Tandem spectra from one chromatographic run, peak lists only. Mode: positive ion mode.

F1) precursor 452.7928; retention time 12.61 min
strong (>30%): 312.3738
medium (5-30%): 172.2006 184.1859 313.3898
weak (<5%): 311.3181 314.3380 435.3456 436.3216

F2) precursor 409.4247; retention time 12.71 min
strong (>30%): 267.1533 284.1362 285.1455 365.2470 391.2748
medium (5-30%): 171.0691 173.0689 195.0975 199.1319 201.1509 209.1137 211.0956 223.1452 225.1398 227.1711 228.1732 229.1891 237.1209 239.1322 249.1483 251.1471 253.2184 265.1488 266.1279 268.1423 279.1975 281.1831 283.1409 286.1700 307.1728 321.1822 351.2384 366.2103 373.2989 389.2325 392.2473

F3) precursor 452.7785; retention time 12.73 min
strong (>30%): 312.3623
medium (5-30%): 184.2016 244.2836 310.3508 313.3596 393.2310 433.2252 435.3195 436.2198
weak (<5%): 172.2152 239.0414 314.3708 327.1165 329.1932 337.0425 339.1796 346.1468 391.2559 407.2106 410.3834 411.2211 430.2290 433.9645 434.3375 434.6532

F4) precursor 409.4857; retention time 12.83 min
strong (>30%): 267.1516 284.1514 285.1765 391.2679
medium (5-30%): 171.1797 173.0992 195.1118 199.0510 209.1511 213.1465 221.0782 223.1201 225.0596 227.0975 228.0948 231.1669 239.1226 249.1247 250.1285 251.1333 265.1638 266.1245 268.1411 281.0846 283.1682 307.2230 321.1885 335.2094 351.1730 365.2813 390.2336 392.2513 393.2837
weak (<5%): 201.0470 220.1392 287.2407

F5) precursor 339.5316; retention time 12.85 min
strong (>30%): 303.2588 321.2657
medium (5-30%): 199.1999 213.1533 223.2044 227.1724 241.1942 255.2382 304.2843 322.2827
weak (<5%): 127.1533 135.1424 139.1502 143.1597 149.1732 153.1272 157.1531 163.1493 167.1290 171.1835 177.2201 181.1475 185.1465 191.2102 195.1507 205.1740 209.1793 237.2200 247.2040 251.1971 265.2624 269.1420 283.0031 283.2560

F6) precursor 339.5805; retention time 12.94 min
strong (>30%): 303.2990 321.2757
medium (5-30%): 167.0926 195.1483 205.1454 209.1938 213.1119 219.1281 227.0800 242.1018 255.1815 262.9926 282.0844 296.1157 322.2786 323.1206
weak (<5%): 129.0846 165.0849 168.1266 179.1781 185.0585 187.0930 191.0220 196.7978 237.1156 241.1890 251.2096 265.0333 267.0846 292.3564 318.9905

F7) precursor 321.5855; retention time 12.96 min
strong (>30%): 303.2825
medium (5-30%): 109.0698 136.0609 149.0217 154.9590 163.0883 183.1782 205.1725 207.1545 239.1468 265.1101 267.0847 304.2794 306.2093

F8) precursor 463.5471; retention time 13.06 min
strong (>30%): 355.2004
medium (5-30%): 356.2244 357.1398 379.2762 444.2657 445.2574 446.2949 447.3088
weak (<5%): 137.1292 177.0583 226.0602 287.0845 295.1802 363.0855 383.1693 407.3324 417.3526 419.2678 420.1697 421.3936 423.2480 427.3210 435.2435 440.3684 442.3030 454.3665

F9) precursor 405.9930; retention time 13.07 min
strong (>30%): 255.1227 268.1687 283.1209 365.2502
medium (5-30%): 143.0699 147.0930 157.0901 171.0869 173.1217 185.1673 189.1666 195.1346 197.1385 201.1089 207.0909 209.1608 215.1723 221.1714 223.1201 225.1256 227.1596 235.0785 237.1368 239.1065 241.1325 253.1459 254.1869 263.1181 265.1624 267.1681 281.1337 282.1392 295.1914 361.3070 379.2723 389.2831

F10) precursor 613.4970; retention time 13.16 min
strong (>30%): 335.2011 337.2195
medium (5-30%): 299.2155 317.1740 319.2357 333.1562 336.1936 338.2474 594.4222 595.3429 597.3077
weak (<5%): 331.1997 334.1700 377.3311 448.1519 576.5126 577.3646 597.4938

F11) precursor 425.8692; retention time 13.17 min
strong (>30%): 255.1453 283.1594 337.1790 397.2769 407.2701 409.2536
medium (5-30%): 229.1754 239.1833 253.1241 256.1375 257.1639 265.1329 267.1821 271.2447 281.1703 284.1801 285.1318 299.1302 301.1260 302.1705 309.1880 311.0557 323.2069 327.1571 338.1455 341.2012 355.1855 363.3266 379.2181 380.2840 381.3032 383.3001 398.3705 406.2594 406.9087 408.3418

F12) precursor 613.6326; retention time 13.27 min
strong (>30%): 299.2026 301.2078 335.1775 337.2050
medium (5-30%): 302.2262 317.1707 336.2141 338.2295 356.3212 594.5203 595.4077 597.3287
weak (<5%): 282.1457 296.2291 297.2797 300.0873 313.1056 318.2211 319.1836 415.1917 457.0882 548.2094 557.4482 569.1647 579.4034 595.6471 596.4142

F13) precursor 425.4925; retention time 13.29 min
strong (>30%): 283.1744 406.3180 407.2860 408.3141
medium (5-30%): 161.1331 175.1027 189.1816 203.1722 211.1632 229.1072 241.1705 243.1427 245.1063 255.1191 256.1742 265.1963 280.0969 282.1570 297.2372 299.1601 300.0493 301.2142 309.1442 311.1735 315.1379 337.1299 365.1960 379.2690 380.2375 381.3185 389.2422 391.2346 393.2202 397.3190 409.2487 415.7419

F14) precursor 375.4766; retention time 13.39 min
strong (>30%): 249.1427 250.1525 251.1776
medium (5-30%): 157.1083 195.0791 207.0650 209.1134 211.1766 221.1228 223.1231 224.1156 235.1421 252.1012 263.1841 277.2169 278.1240 291.1919 305.2063
weak (<5%): 158.0754 171.1573 183.0775 193.1659 197.0771 203.1169 208.0871 210.1037 222.0735 225.1717 233.1192 234.0961 236.1166 237.0930 253.1938 292.1708 293.1877 319.2237

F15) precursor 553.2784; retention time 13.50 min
strong (>30%): 273.0838
medium (5-30%): 274.0980 491.2698 523.5721 534.3152 535.3252 536.3246
weak (<5%): 239.1485 245.0708 294.2895 295.3365 296.3225 297.2160 298.2718 313.3579 327.1107 383.2741 419.3804 444.0532 471.1915 492.2894 495.0526 505.1397 507.2587 515.3236 519.3571 533.4376 534.1136 537.1848 542.8655 551.3412

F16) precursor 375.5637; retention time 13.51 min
strong (>30%): 249.1336 250.1134 251.1519
medium (5-30%): 157.1763 171.0438 197.1065 207.1320 209.1023 211.1077 223.1404 225.1700 226.1861 235.0775 252.1530 263.1541 277.1544 291.2373 293.1819 305.1961 318.1031 333.1506 360.2877
weak (<5%): 155.1474 169.2081 183.1353 185.1368 193.1166 199.1582 210.0792 213.1375 234.1768 255.2254 262.1468 274.0824 295.1935 319.2487

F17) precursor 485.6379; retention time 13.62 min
strong (>30%): 228.1519 255.1243 256.2780 389.0966 393.0603 403.1478 405.1312 411.3569 413.4316 444.1782 449.0786 466.2492 466.3812 467.4057 468.3048 483.3478
medium (5-30%): 219.8341 275.0219 329.1768 350.8656 355.9908 391.4040 396.2848 397.2403 399.0843 404.6500 422.3030 430.3341 441.2408 443.1753 456.2610 463.9620 465.4850 469.1852 475.8342 481.5219

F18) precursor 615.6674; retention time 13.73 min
strong (>30%): 301.1981 337.2201
medium (5-30%): 302.1926 319.1985 335.1676 338.2127
weak (<5%): 303.2872 318.1708 320.3576 336.1987 485.2207 573.1957 599.4055

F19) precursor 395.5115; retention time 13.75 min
strong (>30%): 269.1733 293.2300 311.2259 377.2848 378.2867
medium (5-30%): 183.1732 213.1903 227.1480 237.1474 243.1843 251.2030 252.1311 253.1201 254.1739 265.1955 270.2769 271.1600 279.1991 283.1182 294.1959 297.1876 307.2308 308.3014 312.2053 321.2612 325.2393 326.1990 335.2386 336.2600 376.2985
weak (<5%): 211.1783 217.1357 241.2126 255.0992 270.0535 310.2229

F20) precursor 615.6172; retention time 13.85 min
strong (>30%): 301.1998 317.1866 335.2028 337.2059
medium (5-30%): 302.1447 315.1944 318.1671 319.2355 320.1243 320.3036 333.2014 334.1605 336.2356 338.2118 393.2936 415.2248 472.2541 553.3882 557.2819 577.2982 578.3319 596.3792 597.3934 598.1168 598.4604 599.2704
weak (<5%): 258.0536 269.1372 279.1058 307.1487 310.3162 325.1491 343.8656 414.8040 529.2687 579.3370

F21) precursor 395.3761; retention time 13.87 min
strong (>30%): 311.2311 377.2802
medium (5-30%): 185.0828 197.1628 199.0495 209.1404 211.1216 227.1476 231.2582 237.1071 241.1036 245.1770 250.0913 251.1668 253.1731 254.2112 255.1233 265.1783 268.1037 269.1653 270.1885 271.1597 283.2336 293.1704 295.2004 307.1956 310.1934 312.1714 325.2283 335.2230 337.2944 349.1638 376.4058 378.1442 378.3395 380.2120

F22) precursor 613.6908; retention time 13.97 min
strong (>30%): 317.1833 335.2093
medium (5-30%): 315.2147 318.2021 333.2174 336.1743
weak (<5%): 301.2281 319.1984 331.1997 334.2278 337.1525 595.4406 597.2686

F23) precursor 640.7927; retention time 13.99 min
strong (>30%): 283.2802
medium (5-30%): 227.0341 247.0771 255.1656 284.2635 301.1180 311.2988 312.2648 359.2289 361.2281 371.2355 375.0798 385.2461 416.2052 417.3787 455.1493 513.3054 527.3577 528.3206 561.3704 567.2670 575.5048 579.3403 593.4207 595.2877 596.1074 599.8432 603.3596 605.4359 621.1855 621.4026 622.2740 623.1039 623.4110 624.3552 625.3035

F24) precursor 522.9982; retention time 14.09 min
strong (>30%): 270.2731 298.3618
medium (5-30%): 271.2675 299.3142
weak (<5%): 300.2452 367.1342 465.0532 482.3347

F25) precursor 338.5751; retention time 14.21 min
strong (>30%): 303.2945 321.2970
medium (5-30%): 135.1068 137.1653 149.1259 163.1610 177.1486 198.1742 205.1972 212.2516 240.2216 247.1971 268.1840 304.2876 322.2659
weak (<5%): 107.1234 114.1228 124.9681 125.1631 128.1496 151.1619 153.1476 156.1187 165.1275 167.1622 181.1756 184.1120 191.1805 219.2253 221.1458 223.2628 226.2291 233.1664 254.3091 282.1070 323.3305

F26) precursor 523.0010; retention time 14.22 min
strong (>30%): 270.2908 298.3479
medium (5-30%): 251.1205 268.3193 296.3075 299.3173 322.1693 339.0240 349.2221 360.1917 361.1992 362.2639 365.2289 367.1797 419.2770 419.4531 420.3314 421.2814 450.3078 461.2513 475.2077 477.2494 477.4532 482.1731 483.0120 503.3623 504.2228 505.1454 505.3158 506.0336 506.3376 507.3064
weak (<5%): 351.1710 433.1791 463.3812 476.3642

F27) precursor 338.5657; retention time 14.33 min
strong (>30%): 303.3022 321.3022
medium (5-30%): 121.1360 125.0795 135.1547 149.1423 156.1721 163.1766 177.1664 205.2037 240.2454 247.2177 254.2546 268.2421 282.2750 304.3020 322.3162
weak (<5%): 114.1323 128.1609 137.1461 139.1173 142.1334 167.1288 170.1515 179.1176 184.1626 191.2323 193.1981 195.1517 207.2230 209.1742 219.1540 221.2714 226.2243 237.1965 261.3062

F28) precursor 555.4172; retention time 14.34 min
strong (>30%): 298.3210
medium (5-30%): 270.3196 273.1273 282.2909 299.3132 300.2823 301.3586 313.1905 536.4069 537.3868 553.6133
weak (<5%): 255.0673 271.1453 284.2884 371.1591 493.3596 538.4161 539.2981

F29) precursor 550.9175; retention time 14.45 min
strong (>30%): 298.3512
medium (5-30%): 299.3542
weak (<5%): 296.3715 300.2935

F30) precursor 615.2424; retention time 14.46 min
strong (>30%): 317.2269 333.1771 335.1755 557.3743 595.4100 613.3804
medium (5-30%): 301.2112 318.2458 319.1898 331.2049 332.2396 334.1901 336.2236 337.1942 355.0007 356.0041 357.0649 358.0132 358.9702 415.2601 515.2042 535.3362 558.3865 559.4696 578.4067 579.2610 579.4677 580.5001 596.4097 597.2297 597.4507 598.2999 598.5232 599.2951 611.2968
weak (<5%): 352.1909

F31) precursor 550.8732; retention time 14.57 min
strong (>30%): 298.3419 299.3260
medium (5-30%): 227.0993 357.1847 390.1472 405.4146 487.3110 505.3303 531.3157 535.3345 549.3696
weak (<5%): 205.1264 233.0821 276.0532 279.1781 296.3117 297.1212 300.2740 331.0594 349.2599 383.1477 391.1534 393.1322 469.4702 491.3383 493.3669 505.1441 507.1562 511.1666 513.2017 522.6469 532.5347 533.4154 534.3369 534.5751 540.7094

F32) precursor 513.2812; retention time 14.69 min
strong (>30%): 255.1229 511.3158
medium (5-30%): 256.1988 265.1644 271.1979 327.1887 343.1580 414.1636 422.4923 440.2406 457.9560 458.1714 459.0897 459.3206 469.2707 471.1137 480.1930 494.1780 494.4431 495.1539 495.4206
weak (<5%): 227.0315 279.2102 283.2404 284.9296 321.2095 323.3461 341.2719 358.1205 397.3127 399.3248 415.2590 456.0844 479.3032 489.9904 493.2885

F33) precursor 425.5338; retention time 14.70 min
strong (>30%): 407.2184 408.3087
medium (5-30%): 157.1359 170.0840 173.2088 226.1371 229.1384 239.1517 241.1819 245.2625 255.1380 263.0839 265.1874 281.0345 284.2548 286.9906 295.1337 301.1593 308.2405 309.2490 317.1319 339.1923 341.3051 365.1248 367.2202 371.3658 381.2684 389.2891 401.3741 403.7715 405.2786 406.2490 406.6986 409.1042 410.0291 411.0417

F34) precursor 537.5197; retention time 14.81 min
strong (>30%): 255.1172 497.2342 518.4769
medium (5-30%): 197.1044 213.0757 233.0998 251.1394 252.1162 256.1739 425.2220 493.2021 519.4217
weak (<5%): 233.9944 257.1785 281.1536 285.0704 351.0089 368.2720 392.1976 397.2572 418.1923 433.2568 434.2807 441.1817 468.0532 471.2933 478.4663 479.2692 491.4014 492.3442 501.3545 516.7855 519.5964 520.5079 521.3108 535.3516

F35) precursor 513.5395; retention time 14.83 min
strong (>30%): 256.2009 327.1302 458.0606 471.1834 477.3273 494.4532 495.3108 496.3362 511.3804
medium (5-30%): 197.0504 233.0265 255.0931 257.2191 283.3257 315.0034 319.0544 323.2933 329.1912 368.0118 374.2313 387.1446 413.1523 414.1474 438.3535 441.2222 459.2158 469.3174 472.2591 473.2226 479.2575 493.3947 494.1761 494.8645 497.0919 497.3336 505.2619

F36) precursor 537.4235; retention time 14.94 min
strong (>30%): 255.0758
medium (5-30%): 251.1141 256.1504 256.9922 271.1011 284.3080 383.3182 392.2191 401.2556 477.3338 480.4285 491.3035 493.3087 497.2659 518.2788 519.2642 520.2316 521.4120 535.3423
weak (<5%): 243.1751 283.2849 293.7091 369.0145 379.8348 395.1461 397.1720 402.3673 419.2960 449.2782 492.3293 496.1576 514.2753 517.3423 519.5720 520.5027 528.2158

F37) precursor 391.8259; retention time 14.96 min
strong (>30%): 149.0013 173.0520 265.1474 266.0890 267.1526
medium (5-30%): 122.0828 133.0921 147.0954 171.1121 187.0381 195.1297 211.0829 213.0998 223.1282 225.0619 231.1797 235.1490 237.1026 239.1615 251.1761 260.9012 279.0928 289.0844 303.2643 307.1353 309.2106 319.0914 321.1048 322.8013 333.0944 335.3454 358.7718 373.3162 374.2468 375.1432 377.2254

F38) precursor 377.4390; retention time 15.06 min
strong (>30%): 251.1410 293.2061
medium (5-30%): 155.1218 157.1329 183.1424 185.1631 195.1055 197.1681 199.1552 209.1276 213.1551 223.1611 227.1103 249.1803 252.2121 253.1696 269.2082 279.1638 283.2099 294.1643 297.2230 307.2567 335.2475
weak (<5%): 211.1974 225.1582 237.0795 239.1765 250.1815 254.1627 265.2083 267.1042 284.2025 295.1727 308.2101 311.3264 349.2605

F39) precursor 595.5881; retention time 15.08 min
strong (>30%): 313.1657
medium (5-30%): 255.1277 271.1428 314.1425
weak (<5%): 272.1847 315.1495 479.4008 523.1329 576.4122 593.4500

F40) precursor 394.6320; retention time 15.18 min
strong (>30%): 134.1259 322.2257 323.2360
medium (5-30%): 135.1417 282.2101 324.2912
weak (<5%): 252.1257 308.2303

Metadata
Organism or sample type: Fungi
Acquired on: amaZon X
Preparation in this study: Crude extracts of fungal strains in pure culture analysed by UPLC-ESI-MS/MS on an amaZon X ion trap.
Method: UPLC-ESI-MS/MS, amaZon X
Setting: root endosphere isolate
Material: crude extract of pure fungal culture
Data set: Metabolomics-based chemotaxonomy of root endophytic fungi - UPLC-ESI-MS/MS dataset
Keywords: Endophytes, Fungi
Accession: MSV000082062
